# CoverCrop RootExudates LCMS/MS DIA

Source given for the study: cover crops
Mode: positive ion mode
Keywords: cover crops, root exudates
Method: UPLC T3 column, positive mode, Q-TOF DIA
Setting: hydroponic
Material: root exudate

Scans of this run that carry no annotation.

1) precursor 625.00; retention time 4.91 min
91.0545 | 0.201; 112.1124 | 0.591; 123.0805 | 0.318
149.0239 | 0.836; 181.0845 | 0.293; 183.0634 | 0.198
207.0658 | 1.000; 251.1256 | 0.229; 253.1413 | 0.374
255.1212 | 0.267; 297.2175 | 0.228; 311.1831 | 0.318
325.1630 | 0.295; 365.1926 | 0.207; 381.1901 | 0.234
384.2048 | 0.286; 385.2165 | 0.200; 387.2006 | 0.347
395.2038 | 0.208; 421.1111 | 0.459; 439.2297 | 0.230
450.2940 | 0.814

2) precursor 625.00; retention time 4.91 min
91.0543 | 0.203; 112.1127 | 0.603; 123.0809 | 0.331
149.0236 | 0.801; 181.0835 | 0.306; 183.0635 | 0.233
207.0657 | 1.000; 251.1262 | 0.239; 253.1409 | 0.425
255.1207 | 0.312; 307.1528 | 0.203; 309.1669 | 0.222
311.1833 | 0.342; 325.1621 | 0.268; 365.1931 | 0.225
381.1899 | 0.272; 384.2042 | 0.392; 385.2152 | 0.229
387.1999 | 0.372; 421.1108 | 0.484; 439.2289 | 0.256
450.2936 | 0.641

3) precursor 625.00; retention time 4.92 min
112.1123 | 0.659; 123.0807 | 0.387; 149.0236 | 0.875
181.0844 | 0.385; 207.0658 | 1.000; 233.2016 | 0.255
251.1257 | 0.265; 253.1418 | 0.487; 255.1213 | 0.357
309.1675 | 0.247; 311.1826 | 0.358; 325.1633 | 0.271
365.1930 | 0.281; 381.1910 | 0.349; 384.2042 | 0.632
385.2155 | 0.285; 387.1993 | 0.409; 421.1107 | 0.563
439.2301 | 0.288; 450.2938 | 0.481; 553.3190 | 0.262
569.3130 | 0.247

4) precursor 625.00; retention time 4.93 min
91.0547 | 0.282; 112.1124 | 0.745; 123.0806 | 0.452
149.0235 | 0.907; 181.0836 | 0.391; 183.0636 | 0.285
207.0659 | 1.000; 233.2016 | 0.401; 251.1257 | 0.305
253.1414 | 0.505; 255.1210 | 0.410; 309.1681 | 0.291
311.1831 | 0.335; 325.1635 | 0.295; 365.1912 | 0.334
381.1899 | 0.401; 384.2049 | 0.684; 387.1996 | 0.485
421.1100 | 0.696; 439.2293 | 0.330; 450.2933 | 0.285
553.3190 | 0.341

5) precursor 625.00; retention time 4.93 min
91.0547 | 0.312; 112.1124 | 0.810; 123.0805 | 0.483
149.0237 | 1.000; 181.0851 | 0.461; 183.0634 | 0.316
195.0996 | 0.315; 207.0659 | 0.939; 229.0484 | 0.410
233.2012 | 0.498; 251.1255 | 0.323; 253.1411 | 0.532
255.1212 | 0.424; 311.1829 | 0.381; 365.1930 | 0.383
381.1899 | 0.383; 384.2051 | 0.535; 385.2171 | 0.323
387.1998 | 0.521; 421.1105 | 0.878; 439.2295 | 0.341
553.3177 | 0.370

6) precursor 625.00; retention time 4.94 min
91.0545 | 0.289; 112.1126 | 0.721; 123.0806 | 0.458
149.0236 | 1.000; 181.0838 | 0.405; 183.0637 | 0.317
207.0659 | 0.795; 229.0479 | 0.459; 233.2016 | 0.410
251.1260 | 0.310; 253.1414 | 0.438; 255.1211 | 0.404
309.1680 | 0.279; 311.1830 | 0.296; 325.1626 | 0.302
365.1938 | 0.291; 381.1898 | 0.311; 384.2038 | 0.292
387.2002 | 0.469; 421.1114 | 0.881; 439.2295 | 0.333
553.3192 | 0.295

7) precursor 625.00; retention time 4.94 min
91.0547 | 0.267; 112.1123 | 0.670; 123.0808 | 0.440
149.0238 | 1.000; 181.0844 | 0.356; 195.0980 | 0.276
207.0655 | 0.835; 229.0484 | 0.457; 233.2014 | 0.263
251.1265 | 0.295; 253.1414 | 0.313; 255.1215 | 0.347
309.1664 | 0.257; 311.1830 | 0.237; 325.1631 | 0.320
365.1925 | 0.288; 381.1893 | 0.267; 387.1997 | 0.408
421.1105 | 0.941; 439.2297 | 0.280; 553.3176 | 0.299
567.2985 | 0.261

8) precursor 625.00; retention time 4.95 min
91.0548 | 0.220; 112.1126 | 0.572; 121.0657 | 0.238
123.0809 | 0.388; 149.0239 | 1.000; 181.0848 | 0.335
183.0634 | 0.220; 195.0992 | 0.221; 207.0658 | 0.764
229.0480 | 0.387; 251.1268 | 0.244; 255.1211 | 0.278
279.0970 | 0.217; 309.1668 | 0.222; 325.1634 | 0.310
361.2192 | 0.222; 365.1930 | 0.235; 387.1996 | 0.325
421.1112 | 0.829; 439.2307 | 0.224; 553.3200 | 0.332
567.2980 | 0.248

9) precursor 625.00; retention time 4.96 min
91.0548 | 0.204; 112.1122 | 0.564; 121.0650 | 0.212
123.0809 | 0.361; 149.0236 | 1.000; 181.0841 | 0.333
183.0642 | 0.207; 186.0918 | 0.268; 207.0658 | 0.774
229.0480 | 0.316; 255.1212 | 0.250; 309.1672 | 0.198
325.1625 | 0.284; 361.2197 | 0.210; 365.1935 | 0.220
381.1887 | 0.207; 387.1999 | 0.322; 395.2027 | 0.225
421.1109 | 0.843; 497.2002 | 0.208; 553.3186 | 0.327
567.2985 | 0.249

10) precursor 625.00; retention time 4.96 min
91.0548 | 0.197; 112.1122 | 0.480; 121.0656 | 0.216
123.0420 | 0.181; 123.0810 | 0.315; 149.0236 | 1.000
181.0845 | 0.285; 186.0920 | 0.193; 207.0660 | 0.783
229.0484 | 0.276; 255.1210 | 0.227; 265.1074 | 0.193
302.2126 | 0.211; 325.1633 | 0.259; 337.1633 | 0.188
349.1816 | 0.182; 365.1929 | 0.187; 387.1995 | 0.274
421.1106 | 0.846; 497.2011 | 0.202; 553.3190 | 0.311
567.2986 | 0.208

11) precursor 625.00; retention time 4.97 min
91.0546 | 0.163; 112.1124 | 0.426; 121.0650 | 0.202
123.0808 | 0.269; 149.0238 | 1.000; 177.0555 | 0.177
181.0842 | 0.264; 189.0557 | 0.165; 207.0661 | 0.721
229.0482 | 0.237; 255.1214 | 0.203; 265.1080 | 0.180
302.2122 | 0.224; 325.1633 | 0.209; 337.1630 | 0.173
349.1801 | 0.165; 365.1929 | 0.160; 387.1998 | 0.227
421.1111 | 0.871; 497.2007 | 0.208; 553.3195 | 0.360
567.2983 | 0.173

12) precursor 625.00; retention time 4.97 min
112.1124 | 0.406; 121.0652 | 0.182; 123.0807 | 0.270
149.0238 | 1.000; 177.0554 | 0.185; 181.0843 | 0.257
189.0554 | 0.187; 207.0657 | 0.688; 229.0483 | 0.247
255.1214 | 0.199; 265.1078 | 0.208; 302.2124 | 0.183
325.1629 | 0.207; 337.1638 | 0.163; 349.1827 | 0.193
365.1903 | 0.186; 381.1898 | 0.164; 387.1999 | 0.216
395.2031 | 0.187; 421.1112 | 0.852; 497.2014 | 0.290
553.3190 | 0.463

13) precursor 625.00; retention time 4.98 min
112.1125 | 0.458; 121.0654 | 0.197; 123.0425 | 0.202
123.0807 | 0.273; 149.0240 | 1.000; 181.0844 | 0.297
189.0555 | 0.179; 207.0657 | 0.639; 229.0479 | 0.230
255.1204 | 0.179; 265.1072 | 0.200; 325.1629 | 0.203
349.1827 | 0.295; 365.1933 | 0.202; 381.1901 | 0.188
387.2002 | 0.219; 395.2034 | 0.210; 421.1107 | 0.846
497.2011 | 0.433; 553.3196 | 0.729; 554.3224 | 0.179
567.2981 | 0.189

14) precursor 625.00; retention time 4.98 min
112.1122 | 0.465; 121.0653 | 0.193; 123.0423 | 0.201
123.0808 | 0.291; 149.0237 | 0.877; 181.0844 | 0.323
207.0658 | 0.610; 229.0478 | 0.189; 255.1213 | 0.227
265.1075 | 0.217; 325.1623 | 0.222; 349.1818 | 0.366
365.1925 | 0.226; 381.1876 | 0.182; 383.2047 | 0.172
387.1997 | 0.245; 395.2025 | 0.262; 421.1109 | 0.754
497.2011 | 0.539; 553.3198 | 1.000; 554.3235 | 0.241
567.2973 | 0.233

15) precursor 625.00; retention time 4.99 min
112.1122 | 0.405; 123.0422 | 0.196; 123.0806 | 0.273
149.0238 | 0.742; 181.0844 | 0.300; 183.0634 | 0.157
207.0661 | 0.469; 251.1266 | 0.156; 255.1200 | 0.192
265.1072 | 0.165; 325.1626 | 0.213; 349.1819 | 0.264
365.1920 | 0.235; 381.1889 | 0.193; 387.2006 | 0.203
395.2020 | 0.251; 421.1108 | 0.584; 457.2410 | 0.151
497.2014 | 0.410; 553.3195 | 1.000; 554.3234 | 0.253
567.2985 | 0.242

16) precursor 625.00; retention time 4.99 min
91.0546 | 0.183; 112.1123 | 0.502; 123.0421 | 0.260
123.0807 | 0.322; 149.0240 | 0.767; 181.0844 | 0.359
207.0656 | 0.472; 251.1259 | 0.195; 255.1211 | 0.242
265.1072 | 0.185; 325.1622 | 0.242; 349.1817 | 0.229
365.1923 | 0.276; 381.1885 | 0.265; 387.1995 | 0.273
395.2039 | 0.324; 421.1108 | 0.554; 457.2411 | 0.216
497.2010 | 0.327; 553.3193 | 1.000; 554.3231 | 0.251
567.2990 | 0.307

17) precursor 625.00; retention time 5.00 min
112.1126 | 0.724; 123.0418 | 0.350; 123.0809 | 0.472
149.0240 | 1.000; 181.0841 | 0.539; 207.0661 | 0.598
251.1262 | 0.257; 253.1423 | 0.260; 255.1209 | 0.322
261.1109 | 0.282; 295.1522 | 0.260; 325.1626 | 0.343
351.1784 | 0.266; 365.1933 | 0.396; 381.1882 | 0.443
383.2045 | 0.253; 387.2000 | 0.361; 395.2029 | 0.434
421.1109 | 0.542; 457.2410 | 0.344; 553.3194 | 0.974
567.2983 | 0.435

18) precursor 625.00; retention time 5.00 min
112.1122 | 0.733; 123.0419 | 0.388; 123.0808 | 0.525
149.0237 | 1.000; 181.0839 | 0.555; 183.0635 | 0.287
207.0659 | 0.609; 251.1261 | 0.309; 253.1416 | 0.281
255.1211 | 0.400; 261.1105 | 0.321; 325.1630 | 0.349
365.1926 | 0.407; 381.1889 | 0.584; 383.2032 | 0.289
387.1998 | 0.405; 395.2032 | 0.520; 421.1115 | 0.453
450.2928 | 0.361; 457.2411 | 0.416; 553.3193 | 0.789
567.2981 | 0.448

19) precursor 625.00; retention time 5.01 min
112.1124 | 0.770; 123.0427 | 0.386; 123.0807 | 0.531
149.0238 | 1.000; 181.0848 | 0.591; 183.0640 | 0.328
207.0662 | 0.637; 251.1257 | 0.327; 253.1418 | 0.313
255.1218 | 0.420; 261.1111 | 0.362; 325.1625 | 0.371
351.1787 | 0.314; 365.1929 | 0.461; 381.1893 | 0.657
387.1994 | 0.484; 395.2034 | 0.521; 421.1108 | 0.417
450.2938 | 0.437; 457.2422 | 0.480; 553.3194 | 0.775
567.2990 | 0.393

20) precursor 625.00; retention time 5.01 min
112.1125 | 0.717; 123.0425 | 0.355; 123.0806 | 0.535
149.0236 | 1.000; 164.1081 | 0.332; 181.0844 | 0.544
183.0636 | 0.310; 207.0657 | 0.662; 251.1257 | 0.300
255.1209 | 0.405; 261.1110 | 0.357; 325.1633 | 0.344
365.1930 | 0.463; 381.1879 | 0.555; 387.2006 | 0.452
395.2038 | 0.459; 406.2172 | 0.310; 421.1117 | 0.446
450.2938 | 0.383; 457.2413 | 0.389; 553.3195 | 0.900
567.2980 | 0.361

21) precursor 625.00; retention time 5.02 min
112.1124 | 0.576; 123.0419 | 0.282; 123.0806 | 0.425
149.0238 | 1.000; 164.1079 | 0.263; 181.0839 | 0.451
183.0641 | 0.276; 207.0658 | 0.725; 229.0480 | 0.393
253.1413 | 0.283; 255.1204 | 0.330; 261.1107 | 0.288
337.1635 | 0.265; 365.1930 | 0.390; 381.1888 | 0.396
387.1999 | 0.375; 395.2035 | 0.402; 406.2165 | 0.322
421.1111 | 0.526; 457.2419 | 0.304; 553.3192 | 0.868
567.2978 | 0.314

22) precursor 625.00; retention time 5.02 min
112.1124 | 0.428; 121.0290 | 0.190; 123.0419 | 0.215
123.0808 | 0.326; 149.0238 | 1.000; 164.1078 | 0.218
181.0839 | 0.319; 183.0633 | 0.197; 207.0658 | 0.677
229.0485 | 0.441; 255.1206 | 0.267; 261.1105 | 0.199
351.1773 | 0.190; 365.1933 | 0.326; 381.1894 | 0.208
387.1998 | 0.255; 395.2039 | 0.275; 406.2172 | 0.308
421.1110 | 0.560; 457.2409 | 0.204; 553.3193 | 0.727
567.2993 | 0.229

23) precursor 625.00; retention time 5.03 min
112.1125 | 0.309; 121.0289 | 0.204; 123.0419 | 0.179
123.0808 | 0.222; 149.0237 | 1.000; 164.1078 | 0.158
181.0841 | 0.259; 183.0637 | 0.144; 207.0658 | 0.647
229.0482 | 0.417; 249.1227 | 0.171; 253.1415 | 0.138
255.1208 | 0.189; 295.1519 | 0.151; 365.1933 | 0.215
387.1994 | 0.200; 395.2031 | 0.199; 406.2171 | 0.309
421.1110 | 0.516; 553.3192 | 0.555; 554.3229 | 0.140
567.2987 | 0.166

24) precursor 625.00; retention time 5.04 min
112.1124 | 0.245; 121.0286 | 0.216; 123.0417 | 0.141
123.0809 | 0.181; 149.0236 | 1.000; 164.1076 | 0.117
181.0841 | 0.215; 183.0634 | 0.130; 207.0657 | 0.621
229.0481 | 0.383; 249.1227 | 0.135; 255.1207 | 0.152
265.1076 | 0.113; 295.1522 | 0.124; 365.1929 | 0.161
387.1994 | 0.173; 395.2030 | 0.155; 406.2169 | 0.263
421.1105 | 0.494; 457.2415 | 0.111; 553.3187 | 0.387
567.2981 | 0.134

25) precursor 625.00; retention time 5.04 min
112.1126 | 0.196; 121.0287 | 0.218; 123.0417 | 0.131
123.0807 | 0.140; 149.0237 | 1.000; 164.1073 | 0.101
181.0838 | 0.174; 183.0631 | 0.101; 204.9813 | 0.105
207.0658 | 0.614; 229.0482 | 0.388; 249.1236 | 0.110
255.1205 | 0.120; 265.1074 | 0.112; 295.1522 | 0.116
365.1929 | 0.119; 387.1997 | 0.132; 395.2037 | 0.124
406.2175 | 0.170; 421.1107 | 0.446; 553.3193 | 0.223
567.2987 | 0.107

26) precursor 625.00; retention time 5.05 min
112.1122 | 0.173; 121.0288 | 0.233; 123.0419 | 0.102
123.0806 | 0.112; 149.0236 | 1.000; 150.0270 | 0.082
181.0835 | 0.140; 183.0632 | 0.082; 204.9811 | 0.107
207.0656 | 0.637; 229.0480 | 0.438; 255.1214 | 0.104
265.1074 | 0.115; 295.1524 | 0.103; 365.1927 | 0.099
387.1991 | 0.110; 395.2034 | 0.098; 421.1103 | 0.470
422.1141 | 0.086; 553.3193 | 0.109; 563.3777 | 0.091
567.2980 | 0.082

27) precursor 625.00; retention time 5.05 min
112.1123 | 0.143; 121.0288 | 0.238; 123.0420 | 0.088
123.0805 | 0.081; 149.0236 | 1.000; 150.0271 | 0.085
171.0056 | 0.066; 181.0836 | 0.129; 183.0628 | 0.068
204.9811 | 0.107; 207.0657 | 0.652; 208.0692 | 0.075
229.0477 | 0.488; 255.1210 | 0.083; 265.1076 | 0.107
295.1520 | 0.097; 365.1924 | 0.086; 387.1997 | 0.098
395.2031 | 0.089; 421.1105 | 0.524; 422.1133 | 0.093
563.3776 | 0.076

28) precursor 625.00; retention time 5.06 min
112.1123 | 0.138; 121.0287 | 0.243; 123.0417 | 0.086
123.0804 | 0.077; 149.0234 | 1.000; 150.0272 | 0.085
171.0052 | 0.066; 181.0836 | 0.122; 183.0634 | 0.065
204.9809 | 0.111; 207.0654 | 0.638; 208.0684 | 0.072
229.0474 | 0.494; 255.1211 | 0.077; 265.1071 | 0.110
295.1517 | 0.090; 365.1925 | 0.096; 387.1998 | 0.096
395.2018 | 0.081; 399.2333 | 0.067; 421.1103 | 0.542
422.1136 | 0.100

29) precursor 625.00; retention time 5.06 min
112.1124 | 0.158; 121.0289 | 0.242; 123.0419 | 0.087
123.0806 | 0.078; 149.0237 | 1.000; 150.0274 | 0.079
171.0057 | 0.063; 181.0838 | 0.132; 183.0636 | 0.065
204.9812 | 0.110; 207.0658 | 0.615; 208.0692 | 0.075
229.0478 | 0.438; 255.1211 | 0.090; 265.1074 | 0.112
295.1520 | 0.094; 365.1920 | 0.112; 387.2003 | 0.105
395.2028 | 0.080; 399.2332 | 0.076; 421.1107 | 0.527
422.1140 | 0.095

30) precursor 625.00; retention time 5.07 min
112.1124 | 0.212; 121.0287 | 0.243; 123.0418 | 0.105
123.0806 | 0.106; 149.0236 | 1.000; 150.0273 | 0.078
181.0839 | 0.154; 183.0634 | 0.081; 204.9812 | 0.105
207.0656 | 0.635; 208.0692 | 0.074; 229.0478 | 0.479
255.1209 | 0.110; 265.1073 | 0.119; 295.1520 | 0.102
365.1925 | 0.136; 383.2043 | 0.077; 387.1998 | 0.129
395.2029 | 0.100; 399.2331 | 0.082; 421.1105 | 0.612
422.1145 | 0.111

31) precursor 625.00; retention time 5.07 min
112.1124 | 0.274; 121.0287 | 0.199; 123.0414 | 0.104
123.0806 | 0.126; 149.0237 | 1.000; 150.0269 | 0.077
181.0842 | 0.163; 183.0636 | 0.090; 207.0658 | 0.661
208.0697 | 0.081; 229.0476 | 0.540; 255.1209 | 0.123
265.1072 | 0.111; 295.1515 | 0.100; 325.1631 | 0.078
365.1927 | 0.151; 387.1993 | 0.150; 395.2034 | 0.118
399.2343 | 0.083; 421.1102 | 0.745; 422.1140 | 0.135
563.3773 | 0.082

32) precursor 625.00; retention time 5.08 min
112.1123 | 0.335; 121.0286 | 0.181; 123.0420 | 0.108
123.0805 | 0.152; 149.0235 | 1.000; 171.0053 | 0.086
181.0839 | 0.168; 183.0638 | 0.104; 207.0654 | 0.678
229.0475 | 0.625; 255.1210 | 0.144; 265.1076 | 0.109
295.1516 | 0.096; 325.1631 | 0.095; 365.1916 | 0.143
383.2035 | 0.085; 387.1998 | 0.180; 395.2033 | 0.152
421.1104 | 0.975; 422.1138 | 0.181; 443.0937 | 0.087
563.3778 | 0.116

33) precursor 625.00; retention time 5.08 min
112.1124 | 0.330; 121.0287 | 0.138; 123.0421 | 0.088
123.0805 | 0.153; 149.0237 | 0.880; 181.0841 | 0.150
183.0636 | 0.092; 195.1007 | 0.082; 207.0657 | 0.602
229.0479 | 0.554; 255.1207 | 0.136; 265.1075 | 0.091
325.1633 | 0.097; 365.1926 | 0.105; 383.2027 | 0.082
387.2010 | 0.179; 395.2036 | 0.155; 421.1106 | 1.000
422.1135 | 0.182; 437.0773 | 0.088; 443.0928 | 0.088
563.3777 | 0.189

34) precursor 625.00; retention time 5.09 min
112.1122 | 0.330; 121.0283 | 0.125; 123.0416 | 0.090
123.0805 | 0.162; 149.0235 | 0.852; 181.0841 | 0.156
183.0633 | 0.101; 193.0847 | 0.098; 195.0999 | 0.087
207.0656 | 0.617; 229.0476 | 0.542; 255.1209 | 0.150
265.1072 | 0.100; 325.1628 | 0.100; 365.1924 | 0.109
387.2014 | 0.207; 395.2037 | 0.163; 421.1104 | 1.000
422.1146 | 0.172; 437.0760 | 0.088; 443.0926 | 0.098
563.3779 | 0.276

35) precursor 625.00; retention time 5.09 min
112.1121 | 0.312; 121.0288 | 0.132; 123.0420 | 0.098
123.0807 | 0.172; 149.0235 | 0.908; 181.0842 | 0.169
183.0636 | 0.113; 193.0834 | 0.110; 195.0998 | 0.103
207.0655 | 0.651; 229.0475 | 0.610; 251.1256 | 0.097
255.1207 | 0.169; 265.1069 | 0.098; 325.1627 | 0.119
354.1902 | 0.096; 365.1921 | 0.104; 387.2002 | 0.238
395.2034 | 0.201; 421.1103 | 1.000; 422.1140 | 0.179
563.3774 | 0.315

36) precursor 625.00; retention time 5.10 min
112.1122 | 0.272; 121.0285 | 0.168; 123.0807 | 0.162
149.0236 | 1.000; 171.0054 | 0.108; 181.0842 | 0.171
183.0640 | 0.123; 193.0845 | 0.115; 207.0657 | 0.736
229.0477 | 0.777; 251.1266 | 0.099; 255.1215 | 0.175
265.1075 | 0.100; 325.1636 | 0.109; 354.1896 | 0.144
365.1924 | 0.110; 387.2001 | 0.245; 395.2036 | 0.216
421.1108 | 0.934; 422.1139 | 0.169; 563.3776 | 0.274
597.3441 | 0.115

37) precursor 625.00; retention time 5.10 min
112.1124 | 0.234; 121.0289 | 0.186; 123.0808 | 0.147
149.0237 | 1.000; 171.0058 | 0.106; 181.0838 | 0.140
183.0635 | 0.099; 193.0836 | 0.088; 207.0658 | 0.716
229.0477 | 0.821; 230.0510 | 0.089; 251.1259 | 0.087
255.1217 | 0.164; 325.1629 | 0.092; 354.1892 | 0.148
365.1936 | 0.089; 387.2009 | 0.221; 395.2038 | 0.179
421.1104 | 0.805; 422.1133 | 0.140; 563.3779 | 0.208
597.3452 | 0.150

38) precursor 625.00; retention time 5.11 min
112.1123 | 0.204; 121.0287 | 0.200; 123.0416 | 0.084
123.0806 | 0.127; 149.0235 | 1.000; 171.0056 | 0.108
181.0840 | 0.123; 183.0632 | 0.093; 204.9812 | 0.088
207.0654 | 0.678; 229.0475 | 0.758; 230.0513 | 0.095
255.1209 | 0.148; 265.1078 | 0.094; 354.1893 | 0.164
365.1926 | 0.094; 387.2006 | 0.214; 395.2035 | 0.137
421.1102 | 0.714; 422.1132 | 0.123; 563.3770 | 0.182
597.3452 | 0.213

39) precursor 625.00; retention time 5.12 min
112.1125 | 0.208; 121.0287 | 0.229; 123.0420 | 0.086
123.0809 | 0.136; 149.0236 | 1.000; 171.0056 | 0.090
181.0840 | 0.129; 183.0632 | 0.089; 204.9808 | 0.112
207.0656 | 0.635; 229.0475 | 0.650; 255.1208 | 0.154
265.1078 | 0.102; 354.1891 | 0.175; 365.1916 | 0.096
381.1897 | 0.090; 387.2003 | 0.218; 395.2036 | 0.122
421.1106 | 0.608; 422.1142 | 0.111; 563.3777 | 0.220
597.3451 | 0.305

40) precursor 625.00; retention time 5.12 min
112.1124 | 0.191; 121.0287 | 0.232; 123.0809 | 0.127
149.0237 | 1.000; 181.0840 | 0.133; 183.0638 | 0.094
204.9813 | 0.134; 207.0657 | 0.588; 229.0478 | 0.529
255.1210 | 0.145; 265.1079 | 0.118; 354.1895 | 0.165
365.1928 | 0.094; 381.1892 | 0.089; 387.2008 | 0.213
395.2029 | 0.094; 399.2347 | 0.095; 421.1105 | 0.489
541.2271 | 0.101; 563.3782 | 0.233; 597.3457 | 0.360
598.3497 | 0.097

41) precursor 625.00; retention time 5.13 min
112.1124 | 0.164; 121.0289 | 0.248; 123.0419 | 0.083
123.0808 | 0.130; 149.0237 | 1.000; 181.0840 | 0.125
183.0640 | 0.095; 204.9814 | 0.151; 207.0658 | 0.547
229.0479 | 0.456; 255.1212 | 0.146; 265.1077 | 0.125
354.1895 | 0.155; 365.1924 | 0.083; 381.1896 | 0.090
387.2001 | 0.198; 399.2349 | 0.095; 421.1108 | 0.415
541.2269 | 0.123; 563.3781 | 0.221; 597.3456 | 0.335
598.3490 | 0.092

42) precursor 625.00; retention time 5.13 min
112.1125 | 0.155; 121.0287 | 0.257; 123.0423 | 0.082
123.0809 | 0.117; 149.0235 | 1.000; 181.0840 | 0.124
183.0634 | 0.090; 204.9811 | 0.151; 207.0656 | 0.537
229.0477 | 0.409; 255.1208 | 0.143; 265.1080 | 0.138
354.1892 | 0.174; 365.1917 | 0.081; 381.1897 | 0.082
387.1997 | 0.195; 399.2345 | 0.099; 421.1105 | 0.382
428.2306 | 0.087; 541.2268 | 0.168; 563.3779 | 0.209
597.3448 | 0.244

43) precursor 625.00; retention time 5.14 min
112.1123 | 0.159; 121.0286 | 0.248; 123.0420 | 0.094
123.0808 | 0.118; 149.0235 | 1.000; 150.0270 | 0.076
181.0840 | 0.137; 183.0634 | 0.096; 204.9811 | 0.150
207.0656 | 0.511; 229.0479 | 0.356; 255.1206 | 0.152
265.1077 | 0.131; 354.1894 | 0.199; 387.1995 | 0.210
393.2025 | 0.083; 399.2336 | 0.097; 421.1103 | 0.398
428.2303 | 0.148; 541.2263 | 0.169; 563.3779 | 0.204
597.3448 | 0.181

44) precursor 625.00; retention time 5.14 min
112.1123 | 0.187; 121.0288 | 0.251; 123.0419 | 0.111
123.0809 | 0.126; 149.0236 | 1.000; 181.0838 | 0.157
183.0633 | 0.112; 204.9811 | 0.148; 207.0659 | 0.466
229.0482 | 0.277; 255.1209 | 0.188; 265.1073 | 0.152
275.1263 | 0.101; 354.1894 | 0.219; 387.1996 | 0.241
399.2343 | 0.098; 421.1104 | 0.433; 428.2303 | 0.198
479.1528 | 0.098; 541.2274 | 0.157; 563.3780 | 0.200
597.3447 | 0.139

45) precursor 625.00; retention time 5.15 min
112.1124 | 0.243; 121.0286 | 0.240; 123.0421 | 0.147
123.0806 | 0.163; 149.0236 | 1.000; 181.0840 | 0.228
183.0632 | 0.136; 204.9812 | 0.130; 207.0654 | 0.463
229.0481 | 0.207; 255.1206 | 0.240; 265.1068 | 0.169
275.1256 | 0.145; 354.1893 | 0.239; 387.1997 | 0.316
421.1104 | 0.550; 428.2300 | 0.238; 450.2935 | 0.155
479.1527 | 0.149; 541.2280 | 0.117; 563.3777 | 0.202
597.3445 | 0.197

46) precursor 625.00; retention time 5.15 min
112.1124 | 0.353; 121.0288 | 0.223; 123.0416 | 0.207
123.0807 | 0.233; 149.0236 | 1.000; 181.0838 | 0.284
183.0634 | 0.176; 195.0996 | 0.142; 207.0658 | 0.479
255.1209 | 0.298; 265.1066 | 0.199; 275.1256 | 0.205
354.1893 | 0.276; 365.1932 | 0.149; 387.1999 | 0.411
421.1109 | 0.625; 428.2306 | 0.229; 450.2930 | 0.195
479.1530 | 0.217; 563.3771 | 0.236; 597.3450 | 0.344
611.3225 | 0.137

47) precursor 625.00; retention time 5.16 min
112.1123 | 0.500; 121.0287 | 0.225; 123.0418 | 0.273
123.0807 | 0.303; 149.0237 | 1.000; 181.0839 | 0.400
183.0634 | 0.250; 195.1004 | 0.197; 207.0657 | 0.479
255.1213 | 0.391; 265.1063 | 0.249; 275.1261 | 0.254
354.1894 | 0.314; 365.1934 | 0.198; 387.1995 | 0.515
405.2455 | 0.183; 421.1105 | 0.576; 450.2940 | 0.199
479.1532 | 0.325; 563.3771 | 0.304; 597.3449 | 0.567
611.3239 | 0.186

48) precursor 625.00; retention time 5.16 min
112.1124 | 0.597; 121.0286 | 0.222; 123.0418 | 0.284
123.0808 | 0.390; 149.0237 | 1.000; 181.0841 | 0.455
183.0633 | 0.282; 207.0657 | 0.505; 255.1207 | 0.412
265.1076 | 0.326; 275.1259 | 0.280; 354.1900 | 0.333
365.1920 | 0.263; 383.2035 | 0.231; 387.1998 | 0.573
421.1111 | 0.449; 457.2424 | 0.226; 479.1530 | 0.405
563.3785 | 0.288; 597.3456 | 0.879; 598.3484 | 0.231
611.3248 | 0.236

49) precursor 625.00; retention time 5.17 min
112.1123 | 0.563; 123.0420 | 0.268; 123.0805 | 0.370
149.0238 | 0.940; 181.0838 | 0.395; 183.0635 | 0.274
207.0660 | 0.463; 255.1207 | 0.356; 265.1069 | 0.316
325.1634 | 0.217; 354.1897 | 0.268; 365.1931 | 0.239
387.1998 | 0.521; 395.2028 | 0.244; 421.1110 | 0.276
425.2166 | 0.234; 457.2430 | 0.224; 463.3249 | 0.302
479.1528 | 0.479; 597.3450 | 1.000; 598.3490 | 0.303
611.3247 | 0.243

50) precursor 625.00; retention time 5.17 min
112.1123 | 0.552; 121.0286 | 0.224; 123.0421 | 0.228
123.0805 | 0.390; 149.0236 | 0.945; 181.0841 | 0.399
183.0637 | 0.260; 207.0658 | 0.485; 255.1207 | 0.313
265.1068 | 0.401; 354.1888 | 0.243; 365.1928 | 0.229
383.2032 | 0.216; 387.1997 | 0.379; 395.2030 | 0.255
425.2154 | 0.265; 457.2434 | 0.221; 463.3251 | 0.448
479.1530 | 0.555; 597.3450 | 1.000; 598.3481 | 0.256
611.3234 | 0.250

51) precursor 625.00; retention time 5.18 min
112.1122 | 0.536; 121.0287 | 0.262; 123.0807 | 0.422
149.0234 | 1.000; 181.0834 | 0.392; 183.0632 | 0.218
193.0837 | 0.216; 207.0655 | 0.480; 255.1213 | 0.242
265.1072 | 0.462; 305.1000 | 0.224; 325.1629 | 0.232
354.1888 | 0.284; 365.1916 | 0.221; 387.2000 | 0.277
395.2033 | 0.240; 421.1099 | 0.226; 425.2164 | 0.333
463.3246 | 0.564; 479.1523 | 0.570; 597.3454 | 0.821
611.3234 | 0.247

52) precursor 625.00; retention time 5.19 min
112.1124 | 0.495; 121.0282 | 0.251; 123.0805 | 0.387
149.0236 | 1.000; 181.0840 | 0.340; 193.0840 | 0.218
207.0659 | 0.526; 265.1075 | 0.448; 305.1016 | 0.242
325.1629 | 0.205; 354.1895 | 0.313; 365.1922 | 0.201
381.1873 | 0.201; 383.2025 | 0.215; 395.2031 | 0.242
421.1101 | 0.233; 425.2157 | 0.287; 457.2440 | 0.219
463.3252 | 0.531; 479.1530 | 0.541; 597.3439 | 0.473
611.3237 | 0.207

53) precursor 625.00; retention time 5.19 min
112.1124 | 0.478; 121.0286 | 0.243; 123.0418 | 0.196
123.0805 | 0.379; 149.0235 | 1.000; 181.0843 | 0.325
193.0836 | 0.228; 207.0656 | 0.554; 265.1074 | 0.481
295.1512 | 0.202; 305.1002 | 0.230; 325.1615 | 0.205
354.1895 | 0.358; 365.1918 | 0.198; 383.2036 | 0.212
395.2029 | 0.224; 421.1105 | 0.283; 425.2163 | 0.222
457.2421 | 0.199; 463.3244 | 0.368; 479.1526 | 0.486
597.3433 | 0.233

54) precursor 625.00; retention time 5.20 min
112.1123 | 0.463; 121.0284 | 0.236; 123.0422 | 0.190
123.0804 | 0.363; 149.0236 | 1.000; 181.0842 | 0.303
193.0833 | 0.219; 207.0656 | 0.580; 265.1075 | 0.499
277.1421 | 0.208; 295.1518 | 0.192; 305.1003 | 0.243
325.1625 | 0.219; 354.1891 | 0.320; 365.1915 | 0.188
381.1880 | 0.198; 383.2030 | 0.208; 395.2034 | 0.197
421.1102 | 0.339; 457.2419 | 0.202; 463.3244 | 0.237
479.1528 | 0.460

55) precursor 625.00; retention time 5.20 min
112.1125 | 0.485; 121.0287 | 0.210; 123.0419 | 0.199
123.0808 | 0.412; 149.0235 | 1.000; 181.0839 | 0.327
183.0636 | 0.220; 193.0839 | 0.250; 204.9814 | 0.196
207.0654 | 0.604; 265.1076 | 0.531; 277.1417 | 0.224
295.1514 | 0.221; 305.1008 | 0.227; 325.1626 | 0.250
351.1779 | 0.195; 354.1894 | 0.294; 381.1891 | 0.208
383.2033 | 0.222; 421.1104 | 0.354; 457.2418 | 0.218
479.1527 | 0.433

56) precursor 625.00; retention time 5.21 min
112.1122 | 0.506; 121.0285 | 0.210; 123.0414 | 0.222
123.0806 | 0.442; 149.0234 | 1.000; 181.0838 | 0.365
183.0638 | 0.251; 193.0838 | 0.294; 207.0655 | 0.664
209.0789 | 0.218; 265.1073 | 0.581; 277.1417 | 0.261
295.1517 | 0.232; 305.0997 | 0.210; 325.1627 | 0.301
351.1767 | 0.221; 354.1890 | 0.241; 381.1882 | 0.261
383.2037 | 0.243; 421.1107 | 0.334; 457.2418 | 0.255
479.1518 | 0.445

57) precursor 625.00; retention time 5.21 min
112.1123 | 0.500; 123.0416 | 0.236; 123.0808 | 0.433
149.0236 | 1.000; 181.0839 | 0.384; 183.0634 | 0.250
193.0841 | 0.320; 195.1001 | 0.210; 207.0659 | 0.599
265.1074 | 0.540; 277.1412 | 0.238; 295.1521 | 0.221
305.1016 | 0.257; 325.1634 | 0.328; 331.2095 | 0.234
348.2538 | 0.260; 351.1773 | 0.220; 381.1899 | 0.250
421.1102 | 0.259; 457.2421 | 0.268; 479.1524 | 0.419
563.3770 | 0.226

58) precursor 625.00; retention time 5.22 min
112.1122 | 0.485; 123.0421 | 0.235; 123.0806 | 0.397
149.0237 | 1.000; 181.0841 | 0.377; 183.0632 | 0.235
193.0842 | 0.329; 195.0999 | 0.208; 207.0657 | 0.526
209.0786 | 0.223; 265.1077 | 0.478; 277.1425 | 0.213
295.1515 | 0.213; 305.0994 | 0.222; 307.1525 | 0.209
325.1629 | 0.330; 331.2091 | 0.290; 348.2530 | 0.256
381.1894 | 0.260; 457.2426 | 0.252; 479.1525 | 0.427
563.3774 | 0.272

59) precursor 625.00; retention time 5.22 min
112.1121 | 0.461; 121.0283 | 0.185; 123.0420 | 0.232
123.0806 | 0.375; 130.0289 | 0.217; 148.0392 | 0.188
149.0236 | 1.000; 181.0842 | 0.350; 183.0630 | 0.227
193.0837 | 0.286; 195.0995 | 0.175; 207.0656 | 0.442
209.0787 | 0.230; 265.1071 | 0.401; 325.1615 | 0.300
331.2087 | 0.313; 381.1895 | 0.248; 383.2030 | 0.191
450.2426 | 0.227; 457.2408 | 0.219; 479.1518 | 0.377
563.3766 | 0.236

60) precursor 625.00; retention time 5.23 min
112.1122 | 0.421; 121.0284 | 0.171; 123.0419 | 0.201
123.0804 | 0.329; 130.0293 | 0.418; 148.0396 | 0.343
149.0238 | 1.000; 181.0843 | 0.317; 183.0634 | 0.202
193.0839 | 0.277; 207.0658 | 0.419; 209.0786 | 0.176
265.1076 | 0.383; 325.1635 | 0.306; 331.2092 | 0.322
365.1925 | 0.173; 381.1892 | 0.243; 383.2023 | 0.176
450.2435 | 0.373; 457.2415 | 0.189; 479.1526 | 0.360
563.3768 | 0.211
